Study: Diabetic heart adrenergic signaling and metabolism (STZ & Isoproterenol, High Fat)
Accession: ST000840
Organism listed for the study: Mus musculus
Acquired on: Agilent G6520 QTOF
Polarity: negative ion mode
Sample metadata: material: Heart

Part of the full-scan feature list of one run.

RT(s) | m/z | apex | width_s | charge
1607 | 325.015 | 2.0e4 | 16 | 1
1607 | 230.973 | 2.7e3 | 9 | -
1607 | 509.110 | 1.6e3 | 10 | -
1607 | 404.996 | 1.3e3 | 6 | -
1607 | 446.996 | 1.3e3 | 11 | -
1608 | 211.066 | 7.5e4 | 11 | 1
1608 | 93.027 | 4.9e4 | 11 | 1
1608 | 59.009 | 2.8e4 | 12 | -
1608 | 679.188 | 4.1e3 | 7 | 1
1608 | 563.094 | 2.2e3 | 9 | 1
1608 | 428.986 | 1.4e3 | 11 | -
1608 | 505.258 | 1.4e3 | 20 | -
1609 | 157.112 | 4.0e3 | 8 | -
1609 | 463.256 | 2.4e3 | 54 | -
1609 | 309.085 | 2.0e3 | 21 | -
1609 | 393.013 | 1.4e3 | 15 | -
1611 | 233.032 | 1.6e3 | 15 | -
1612 | 635.183 | 1.6e3 | 10 | 1
1612 | 401.030 | 1.6e3 | 18 | -
1614 | 399.034 | 3.0e3 | 18 | -
1615 | 171.127 | 4.3e3 | 10 | 1
1616 | 280.967 | 2.9e3 | 11 | -
1618 | 249.020 | 1.5e3 | 47 | -
1618 | 260.905 | 1.3e3 | 24 | -
1619 | 194.896 | 5.0e3 | 8 | -
1619 | 248.959 | 4.7e3 | 40 | -
1619 | 330.961 | 4.2e3 | 10 | -
1620 | 285.083 | 2.1e4 | 13 | 1
1620 | 394.956 | 1.9e3 | 11 | -
1621 | 174.048 | 1.7e3 | 139 | -
1622 | 503.251 | 1.6e3 | 12 | -
1622 | 176.884 | 1.4e3 | 39 | -
1623 | 380.957 | 7.6e3 | 8 | 1
1623 | 444.952 | 3.2e3 | 9 | -
1624 | 467.105 | 2.0e3 | 12 | -
1625 | 937.966 | 1.4e3 | 315 | -
1626 | 519.086 | 1.1e4 | 28 | 1
1627 | 430.953 | 7.1e3 | 8 | 1
1627 | 494.946 | 4.4e3 | 7 | -
1628 | 199.158 | 1.9e3 | 10 | -
